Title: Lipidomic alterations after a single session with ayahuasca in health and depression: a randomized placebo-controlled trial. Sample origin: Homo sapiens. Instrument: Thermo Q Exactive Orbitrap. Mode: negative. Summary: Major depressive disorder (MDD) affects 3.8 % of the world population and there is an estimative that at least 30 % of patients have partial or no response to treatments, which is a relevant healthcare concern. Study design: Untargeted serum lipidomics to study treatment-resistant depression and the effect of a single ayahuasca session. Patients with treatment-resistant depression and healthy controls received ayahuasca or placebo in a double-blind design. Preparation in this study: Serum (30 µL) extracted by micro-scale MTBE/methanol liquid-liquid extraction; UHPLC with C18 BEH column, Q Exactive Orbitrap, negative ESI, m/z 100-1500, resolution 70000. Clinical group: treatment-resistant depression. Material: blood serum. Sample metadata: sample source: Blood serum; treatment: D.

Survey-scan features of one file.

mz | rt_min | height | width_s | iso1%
270.2523 | 9.88 | 1.1e5 | 5 | -
417.3406 | 9.88 | 9.6e4 | 7 | -
637.3058 | 9.89 | 1.5e5 | 11 | -
113.0609 | 9.89 | 1.5e5 | 41 | -
229.1080 | 9.89 | 1.4e5 | 19 | -
371.2074 | 9.89 | 1.3e5 | 10 | -
178.1238 | 9.89 | 1.2e5 | 10 | -
445.2438 | 9.89 | 1.2e5 | 15 | -
359.2077 | 9.89 | 9.4e4 | 9 | -
137.0275 | 9.91 | 3.7e5 | 17 | -
473.2786 | 9.91 | 1.8e5 | 11 | -
825.3079 | 9.91 | 9.7e4 | 6 | -
163.0401 | 9.91 | 8.7e4 | 6 | -
180.0667 | 9.92 | 1.6e5 | 50 | -
229.0448 | 9.92 | 1.4e5 | 15 | -
761.5972 | 9.92 | 9.5e4 | 3 | -
433.2080 | 9.92 | 8.2e4 | 5 | -
213.0156 | 9.93 | 1.7e5 | 25 | -
127.0401 | 9.93 | 1.6e5 | 3 | -
209.9691 | 9.93 | 1.5e5 | 24 | -
276.9314 | 9.93 | 1.3e5 | 41 | -
168.0302 | 9.93 | 1.1e5 | 14 | -
127.0764 | 9.93 | 1.1e5 | 8 | -
583.3812 | 9.94 | 3.4e5 | 11 | -
778.5879 | 9.94 | 1.9e5 | 18 | -
378.9850 | 9.94 | 1.7e5 | 21 | -
239.1289 | 9.94 | 1.7e5 | 28 | -
688.3115 | 9.94 | 1.3e5 | 10 | -
259.1191 | 9.94 | 1.2e5 | 4 | -
341.1961 | 9.94 | 1.2e5 | 7 | -
299.1863 | 9.94 | 1.2e5 | 4 | -
221.9995 | 9.95 | 1.3e5 | 9 | -
221.0667 | 9.95 | 1.2e5 | 10 | -
285.2074 | 9.95 | 1.2e5 | 34 | -
245.1030 | 9.95 | 1.2e5 | 9 | -
148.9702 | 9.95 | 1.1e5 | 8 | -
312.8992 | 9.95 | 1.1e5 | 7 | -
243.1602 | 9.97 | 1.3e5 | 13 | -
202.0295 | 9.98 | 2.8e5 | 8 | -
550.8404 | 9.98 | 1.3e5 | 5 | -
421.2998 | 9.98 | 1.2e5 | 11 | -
245.9970 | 9.98 | 1.1e5 | 28 | -
267.2329 | 9.98 | 1.1e5 | 4 | -
224.0234 | 9.98 | 9.0e4 | 8 | -
723.2866 | 9.98 | 8.0e4 | 6 | -
137.0274 | 9.99 | 3.7e5 | 4 | -
467.2864 | 9.99 | 2.1e5 | 16 | -
327.1452 | 9.99 | 1.2e5 | 7 | -
149.0094 | 9.99 | 1.1e5 | 9 | -
317.1970 | 9.99 | 1.1e5 | 9 | -
653.5833 | 10.00 | 2.2e5 | 9 | 47
165.0408 | 10.00 | 1.2e5 | 4 | -
393.1716 | 10.00 | 1.2e5 | 7 | -
558.3009 | 10.01 | 1.6e5 | 10 | -
204.0266 | 10.01 | 1.1e5 | 4 | -
341.1964 | 10.03 | 1.4e5 | 10 | -
162.0197 | 10.03 | 1.3e5 | 8 | -
155.1078 | 10.03 | 1.3e5 | 12 | -
146.0247 | 10.04 | 1.8e5 | 59 | -
364.8892 | 10.04 | 1.7e5 | 31 | -
194.9281 | 10.04 | 1.3e5 | 8 | -
375.2389 | 10.04 | 1.3e5 | 8 | -
659.5495 | 10.04 | 1.2e5 | 6 | -
866.5912 | 10.05 | 2.7e5 | 12 | 55
457.9988 | 10.05 | 1.3e5 | 48 | -
547.2611 | 10.06 | 2.1e5 | 15 | -
209.0044 | 10.06 | 1.6e5 | 23 | -
315.9274 | 10.06 | 1.3e5 | 5 | -
646.5555 | 10.06 | 1.2e5 | 7 | -
375.1664 | 10.09 | 2.0e5 | 9 | -
352.9487 | 10.09 | 1.4e5 | 6 | -
271.2282 | 10.09 | 1.4e5 | 9 | -
270.2523 | 10.09 | 1.4e5 | 9 | -
677.2903 | 10.09 | 1.1e5 | 9 | -
409.4051 | 10.10 | 2.8e5 | 30 | -
666.3187 | 10.10 | 2.1e5 | 8 | -
486.3098 | 10.10 | 1.8e5 | 13 | -
275.1504 | 10.10 | 1.7e5 | 14 | -
200.1737 | 10.10 | 1.6e5 | 8 | -
127.0400 | 10.10 | 1.3e5 | 7 | -
319.0339 | 10.11 | 2.7e5 | 22 | -
377.0038 | 10.11 | 2.5e5 | 14 | -
168.0197 | 10.11 | 2.3e5 | 42 | -
681.3031 | 10.11 | 1.8e5 | 4 | -
329.1607 | 10.11 | 1.7e5 | 42 | -
407.2827 | 10.11 | 1.6e5 | 10 | -
403.1971 | 10.11 | 1.4e5 | 8 | -
828.2822 | 10.12 | 3.2e5 | 10 | -
621.5827 | 10.12 | 2.7e5 | 18 | -
640.2665 | 10.12 | 2.3e5 | 5 | -
257.0520 | 10.12 | 1.5e5 | 12 | -
229.1443 | 10.12 | 1.4e5 | 10 | -
413.2191 | 10.12 | 1.3e5 | 7 | -
301.1659 | 10.14 | 2.2e5 | 12 | -
363.0426 | 10.14 | 1.9e5 | 9 | -
711.3042 | 10.14 | 1.8e5 | 8 | -
665.5830 | 10.14 | 1.7e5 | 4 | -
641.2621 | 10.15 | 3.9e5 | 6 | -
380.0329 | 10.15 | 3.9e5 | 57 | -
531.2843 | 10.15 | 2.0e5 | 20 | -
243.1602 | 10.15 | 1.7e5 | 4 | -
259.1189 | 10.15 | 1.6e5 | 10 | -
327.2540 | 10.15 | 1.5e5 | 17 | -
830.2826 | 10.15 | 1.5e5 | 3 | -
389.1818 | 10.15 | 1.4e5 | 37 | -
619.5671 | 10.15 | 1.4e5 | 17 | -
369.3012 | 10.15 | 1.4e5 | 18 | -
315.1810 | 10.15 | 1.3e5 | 7 | -
298.1564 | 10.16 | 2.1e5 | 12 | -
819.3134 | 10.16 | 2.0e5 | 8 | -
271.1190 | 10.16 | 2.0e5 | 34 | -
766.3425 | 10.16 | 1.8e5 | 22 | -
744.2956 | 10.16 | 1.8e5 | 12 | -
371.2078 | 10.16 | 1.6e5 | 6 | -
225.1134 | 10.16 | 1.3e5 | 9 | -
637.3062 | 10.16 | 1.2e5 | 5 | -
561.3260 | 10.17 | 3.6e5 | 17 | -
361.1870 | 10.17 | 1.9e5 | 29 | -
431.2287 | 10.17 | 1.8e5 | 33 | -
173.0455 | 10.17 | 1.8e5 | 21 | -
431.0298 | 10.17 | 1.7e5 | 16 | -
280.9740 | 10.17 | 1.5e5 | 16 | -
371.1709 | 10.17 | 1.3e5 | 12 | -
318.0366 | 10.18 | 3.9e5 | 60 | -
769.3176 | 10.18 | 2.1e5 | 9 | 70
333.1557 | 10.18 | 1.8e5 | 6 | -
259.1554 | 10.18 | 1.7e5 | 7 | -
178.1238 | 10.18 | 1.7e5 | 12 | -
923.5832 | 10.18 | 1.5e5 | 9 | -
379.0551 | 10.18 | 1.5e5 | 6 | -
227.1291 | 10.18 | 1.3e5 | 29 | -
449.0982 | 10.19 | 2.6e5 | 22 | -
415.2339 | 10.19 | 2.1e5 | 22 | -
311.2957 | 10.19 | 1.8e5 | 17 | -
331.1766 | 10.19 | 1.4e5 | 12 | -
825.3087 | 10.19 | 1.3e5 | 14 | -
465.2800 | 10.21 | 3.7e5 | 25 | -
368.3617 | 10.21 | 2.2e5 | 11 | -
393.1711 | 10.21 | 1.7e5 | 12 | -
779.5911 | 10.21 | 1.5e5 | 6 | -
345.1555 | 10.21 | 1.5e5 | 10 | -
445.2437 | 10.21 | 1.3e5 | 7 | -
141.0112 | 10.22 | 3.1e5 | 7 | -
178.9782 | 10.22 | 2.0e5 | 7 | -
276.9313 | 10.22 | 1.8e5 | 7 | -
459.2603 | 10.22 | 1.5e5 | 8 | -
126.9051 | 10.22 | 1.3e5 | 4 | -
217.1082 | 10.24 | 2.4e5 | 20 | -
224.9930 | 10.24 | 1.6e5 | 5 | -
665.6094 | 10.26 | 1.6e5 | 7 | -
301.0777 | 10.27 | 2.0e5 | 25 | -
201.0306 | 10.27 | 1.5e5 | 7 | -
837.3263 | 10.28 | 2.1e5 | 6 | -
287.9117 | 10.28 | 2.0e5 | 15 | -
271.2283 | 10.28 | 1.9e5 | 8 | -
619.3507 | 10.28 | 1.5e5 | 4 | -
413.2196 | 10.29 | 1.5e5 | 8 | -
487.2903 | 10.29 | 1.5e5 | 12 | -
313.9310 | 10.30 | 2.6e5 | 9 | -
146.0247 | 10.30 | 1.8e5 | 8 | -
174.9621 | 10.30 | 1.4e5 | 6 | -
300.0810 | 10.32 | 2.5e5 | 28 | -
157.0506 | 10.32 | 1.8e5 | 27 | -
350.8503 | 10.33 | 3.2e5 | 41 | -
216.0045 | 10.33 | 3.1e5 | 16 | -
469.3113 | 10.33 | 2.1e5 | 15 | -
464.0157 | 10.33 | 2.0e5 | 9 | -
360.8790 | 10.33 | 1.9e5 | 9 | -
241.1447 | 10.33 | 1.9e5 | 6 | -
199.1340 | 10.33 | 1.8e5 | 71 | -
371.2079 | 10.33 | 1.7e5 | 9 | -
325.3115 | 10.33 | 1.4e5 | 6 | -
676.2931 | 10.34 | 3.5e5 | 33 | -
113.0609 | 10.34 | 2.4e5 | 9 | -
644.3573 | 10.34 | 2.2e5 | 16 | -
360.0168 | 10.34 | 2.0e5 | 11 | -
512.8381 | 10.34 | 2.0e5 | 11 | -
407.1874 | 10.34 | 2.0e5 | 12 | -
537.6790 | 10.34 | 1.7e5 | 17 | -
355.0108 | 10.35 | 4.0e5 | 64 | -
375.2938 | 10.35 | 3.7e5 | 44 | -
389.0768 | 10.35 | 3.6e5 | 60 | -
556.8569 | 10.35 | 2.9e5 | 14 | -
287.0447 | 10.35 | 2.6e5 | 21 | -
465.4309 | 10.35 | 2.4e5 | 27 | -
538.3062 | 10.35 | 2.2e5 | 17 | -
359.1714 | 10.36 | 2.8e5 | 22 | -
650.7991 | 10.36 | 2.5e5 | 4 | -
183.0330 | 10.36 | 2.4e5 | 37 | -
304.9643 | 10.36 | 2.2e5 | 18 | -
187.0977 | 10.36 | 2.2e5 | 27 | -
202.9970 | 10.36 | 2.1e5 | 15 | -
192.1394 | 10.36 | 2.0e5 | 9 | -
616.2714 | 10.37 | 4.0e5 | 26 | -
465.3355 | 10.37 | 3.4e5 | 19 | -
135.0452 | 10.37 | 2.5e5 | 25 | -
298.1564 | 10.37 | 2.5e5 | 8 | -
101.0608 | 10.37 | 2.5e5 | 45 | -
183.1026 | 10.37 | 2.3e5 | 7 | -
401.2182 | 10.37 | 2.3e5 | 20 | -
616.8238 | 10.37 | 1.8e5 | 6 | -
255.9490 | 10.39 | 3.6e5 | 47 | -
357.1921 | 10.39 | 2.5e5 | 24 | -
632.8436 | 10.39 | 2.2e5 | 9 | -
973.7836 | 10.40 | 2.9e5 | 5 | -
804.2630 | 10.40 | 2.7e5 | 13 | -
353.9294 | 10.40 | 2.4e5 | 17 | -
465.0405 | 10.40 | 1.7e5 | 14 | -
968.8240 | 10.41 | 4.1e5 | 7 | 85
336.9520 | 10.41 | 4.1e5 | 38 | -
285.0263 | 10.41 | 3.4e5 | 51 | -
819.3135 | 10.41 | 3.3e5 | 11 | -
562.2890 | 10.41 | 2.4e5 | 26 | -
269.0132 | 10.41 | 2.3e5 | 20 | -
334.9929 | 10.41 | 2.3e5 | 13 | -
500.9168 | 10.41 | 2.0e5 | 14 | -
301.0107 | 10.42 | 3.1e5 | 13 | -
156.9985 | 10.42 | 2.9e5 | 16 | -
534.8207 | 10.42 | 2.8e5 | 6 | -
421.2996 | 10.42 | 2.5e5 | 7 | -
364.8892 | 10.42 | 2.4e5 | 18 | -
301.0778 | 10.42 | 2.4e5 | 11 | -
476.9089 | 10.42 | 2.2e5 | 11 | -
550.8400 | 10.44 | 3.9e5 | 36 | -
661.6144 | 10.44 | 2.8e5 | 9 | -
557.3006 | 10.44 | 2.8e5 | 19 | -
332.8840 | 10.44 | 2.8e5 | 22 | -
431.2283 | 10.44 | 2.7e5 | 9 | -
354.9258 | 10.44 | 2.4e5 | 23 | -
375.1661 | 10.44 | 2.3e5 | 9 | -
430.8359 | 10.44 | 2.2e5 | 15 | -
259.1186 | 10.44 | 1.9e5 | 6 | -
428.9154 | 10.45 | 3.6e5 | 40 | -
767.2864 | 10.45 | 3.3e5 | 13 | -
369.3011 | 10.45 | 3.2e5 | 9 | -
695.6303 | 10.45 | 3.0e5 | 4 | -
597.2176 | 10.45 | 2.6e5 | 20 | -
209.9342 | 10.45 | 2.5e5 | 18 | -
200.9452 | 10.45 | 2.5e5 | 30 | -
253.2174 | 10.45 | 2.3e5 | 24 | -
402.9979 | 10.45 | 2.1e5 | 9 | -
198.9754 | 10.45 | 1.6e5 | 5 | -
375.8944 | 10.46 | 3.9e5 | 37 | -
769.3165 | 10.46 | 3.4e5 | 19 | -
465.2635 | 10.46 | 2.2e5 | 6 | -
377.0038 | 10.46 | 1.9e5 | 9 | -
146.0247 | 10.46 | 1.7e5 | 6 | -
472.9170 | 10.47 | 3.7e5 | 46 | -
459.3277 | 10.47 | 3.4e5 | 33 | -
235.9536 | 10.47 | 2.6e5 | 24 | -
602.3106 | 10.47 | 2.5e5 | 9 | -
592.9217 | 10.47 | 2.3e5 | 15 | -
217.1081 | 10.47 | 2.3e5 | 6 | -
275.9714 | 10.47 | 2.3e5 | 8 | -
178.1238 | 10.47 | 2.3e5 | 11 | -
124.8492 | 10.47 | 1.8e5 | 8 | -
124.8473 | 10.47 | 1.7e5 | 11 | -
314.9157 | 10.48 | 3.8e5 | 40 | -
213.0257 | 10.48 | 3.7e5 | 104 | -
284.0305 | 10.48 | 3.7e5 | 51 | -
254.9067 | 10.48 | 3.5e5 | 10 | -
442.9801 | 10.48 | 3.5e5 | 14 | -
621.2077 | 10.48 | 3.5e5 | 25 | -
316.9246 | 10.48 | 3.2e5 | 9 | -
621.0019 | 10.48 | 2.8e5 | 4 | -
390.8433 | 10.48 | 2.4e5 | 6 | -
766.3425 | 10.48 | 2.3e5 | 6 | -
603.2517 | 10.49 | 4.4e5 | 30 | -
663.6296 | 10.49 | 3.6e5 | 14 | 55
922.5796 | 10.49 | 3.1e5 | 29 | -
595.2773 | 10.49 | 2.4e5 | 9 | -
418.9549 | 10.49 | 2.4e5 | 27 | -
141.0226 | 10.51 | 4.4e5 | 36 | -
209.0044 | 10.51 | 3.8e5 | 39 | -
593.3180 | 10.51 | 3.8e5 | 15 | -
612.3676 | 10.51 | 3.1e5 | 9 | -
677.2903 | 10.51 | 2.2e5 | 11 | -
362.9820 | 10.51 | 2.2e5 | 9 | -
294.8885 | 10.52 | 3.1e5 | 41 | -
280.9790 | 10.52 | 2.4e5 | 6 | -
187.0976 | 10.52 | 2.3e5 | 5 | -
650.8001 | 10.52 | 2.2e5 | 6 | -
689.3098 | 10.52 | 1.7e5 | 18 | -
203.9908 | 10.53 | 3.3e5 | 39 | -
156.9441 | 10.53 | 3.3e5 | 33 | -
538.3062 | 10.53 | 2.8e5 | 4 | -
491.2453 | 10.53 | 2.7e5 | 26 | -
228.0455 | 10.53 | 2.6e5 | 34 | -
331.1400 | 10.53 | 2.5e5 | 31 | -
101.0608 | 10.53 | 2.4e5 | 4 | -
245.1032 | 10.53 | 2.2e5 | 8 | -
350.9478 | 10.53 | 2.2e5 | 11 | -
256.9461 | 10.54 | 4.4e5 | 38 | -
689.5580 | 10.54 | 4.2e5 | 26 | -
315.9274 | 10.54 | 4.2e5 | 21 | -
407.2825 | 10.54 | 3.8e5 | 11 | -
492.9624 | 10.54 | 3.6e5 | 54 | -
383.9840 | 10.54 | 3.6e5 | 20 | -
733.5661 | 10.54 | 3.3e5 | 13 | -
572.8228 | 10.54 | 3.1e5 | 17 | -
328.9591 | 10.54 | 3.1e5 | 54 | -
711.3431 | 10.54 | 2.9e5 | 21 | -
178.9430 | 10.54 | 2.8e5 | 6 | -
538.3919 | 10.54 | 2.5e5 | 8 | -
319.0338 | 10.54 | 2.4e5 | 6 | -
547.2610 | 10.54 | 2.3e5 | 32 | -
320.9971 | 10.54 | 2.1e5 | 4 | -
537.0142 | 10.54 | 2.1e5 | 13 | -
725.2845 | 10.55 | 4.3e5 | 15 | -
291.0078 | 10.55 | 3.9e5 | 41 | -
396.8766 | 10.55 | 3.9e5 | 36 | -
480.3252 | 10.55 | 3.2e5 | 38 | -
469.3117 | 10.55 | 2.4e5 | 18 | -
317.1970 | 10.55 | 1.9e5 | 5 | -
621.4735 | 10.57 | 3.8e5 | 11 | -
396.9831 | 10.57 | 3.7e5 | 48 | -
697.3272 | 10.57 | 3.5e5 | 24 | -
510.9186 | 10.57 | 3.3e5 | 43 | -
373.0106 | 10.57 | 3.1e5 | 30 | -
707.6557 | 10.57 | 3.0e5 | 9 | -
592.9217 | 10.57 | 2.8e5 | 20 | -
473.2787 | 10.57 | 2.0e5 | 6 | -
674.3495 | 10.58 | 4.3e5 | 24 | -
568.3532 | 10.58 | 4.2e5 | 30 | 51
314.9807 | 10.58 | 3.7e5 | 27 | -
338.9137 | 10.58 | 3.3e5 | 30 | -
469.0294 | 10.58 | 3.1e5 | 7 | -
717.3386 | 10.58 | 2.6e5 | 6 | -
552.3653 | 10.58 | 2.4e5 | 6 | -
283.1918 | 10.58 | 1.9e5 | 10 | -
195.9331 | 10.58 | 1.8e5 | 10 | -
750.3043 | 10.59 | 4.0e5 | 15 | -
561.4527 | 10.59 | 3.4e5 | 12 | -
290.8836 | 10.59 | 3.2e5 | 24 | -
334.9386 | 10.59 | 2.7e5 | 37 | -
657.3166 | 10.59 | 2.6e5 | 13 | -
269.0132 | 10.59 | 2.4e5 | 11 | -
264.1609 | 10.59 | 2.3e5 | 11 | -
300.0810 | 10.60 | 4.3e5 | 48 | -
312.8991 | 10.60 | 3.4e5 | 36 | -
314.8736 | 10.60 | 2.9e5 | 21 | -
447.3334 | 10.60 | 2.8e5 | 9 | -
183.1027 | 10.60 | 2.6e5 | 41 | -
328.8849 | 10.60 | 2.5e5 | 27 | -
839.3258 | 10.60 | 2.4e5 | 7 | -
567.3778 | 10.61 | 3.7e5 | 21 | -
496.8905 | 10.61 | 3.5e5 | 27 | -
376.8914 | 10.61 | 3.1e5 | 27 | -
254.9066 | 10.61 | 2.8e5 | 10 | -
378.9852 | 10.61 | 2.4e5 | 8 | -
301.1659 | 10.61 | 2.3e5 | 5 | -
304.9644 | 10.61 | 2.2e5 | 6 | -
203.0298 | 10.61 | 2.2e5 | 5 | -
408.8701 | 10.62 | 4.3e5 | 49 | -
416.9760 | 10.62 | 4.2e5 | 36 | -
268.9016 | 10.62 | 3.0e5 | 23 | -
675.5199 | 10.62 | 3.0e5 | 4 | -
512.8556 | 10.62 | 2.6e5 | 13 | -
495.3379 | 10.62 | 2.5e5 | 6 | -
196.9943 | 10.64 | 4.3e5 | 34 | -
448.9969 | 10.64 | 4.1e5 | 41 | -
724.2879 | 10.64 | 4.0e5 | 19 | -
643.5551 | 10.64 | 3.8e5 | 23 | -
302.9992 | 10.65 | 4.2e5 | 72 | -
668.6033 | 10.65 | 4.0e5 | 23 | -
608.4542 | 10.65 | 3.7e5 | 4 | -
484.3130 | 10.65 | 3.5e5 | 28 | -
437.0258 | 10.65 | 3.0e5 | 27 | -
360.0169 | 10.65 | 2.8e5 | 21 | -
275.0263 | 10.65 | 2.5e5 | 24 | -
113.0609 | 10.65 | 2.2e5 | 5 | -
726.2853 | 10.65 | 2.1e5 | 9 | -
478.9340 | 10.66 | 4.0e5 | 55 | -
121.9441 | 10.66 | 3.8e5 | 48 | -
675.3480 | 10.66 | 3.3e5 | 16 | -
216.9179 | 10.66 | 2.7e5 | 34 | -
413.2210 | 10.66 | 2.6e5 | 4 | -
711.3044 | 10.67 | 3.5e5 | 28 | -
900.5946 | 10.67 | 3.4e5 | 28 | 74
689.3091 | 10.67 | 2.7e5 | 6 | -
185.1184 | 10.67 | 2.6e5 | 13 | -
150.0019 | 10.67 | 2.4e5 | 13 | -
703.6607 | 10.68 | 3.6e5 | 4 | -
457.9992 | 10.68 | 3.4e5 | 79 | -
585.3319 | 10.68 | 2.9e5 | 10 | -
216.0044 | 10.68 | 2.3e5 | 18 | -
405.2689 | 10.68 | 1.6e5 | 6 | -
670.5744 | 10.70 | 3.1e5 | 37 | -
769.3670 | 10.70 | 3.1e5 | 13 | -
667.3166 | 10.71 | 4.0e5 | 24 | -
301.0780 | 10.71 | 2.7e5 | 15 | -
140.9722 | 10.71 | 2.3e5 | 51 | -
317.0189 | 10.71 | 2.0e5 | 4 | -
372.8864 | 10.72 | 3.2e5 | 45 | -
350.9479 | 10.72 | 3.2e5 | 77 | -
487.2902 | 10.72 | 2.8e5 | 29 | -
676.2927 | 10.72 | 2.7e5 | 11 | -
466.4713 | 10.72 | 2.4e5 | 10 | -
203.9828 | 10.72 | 2.4e5 | 8 | -
112.9825 | 10.72 | 1.5e5 | 10 | -
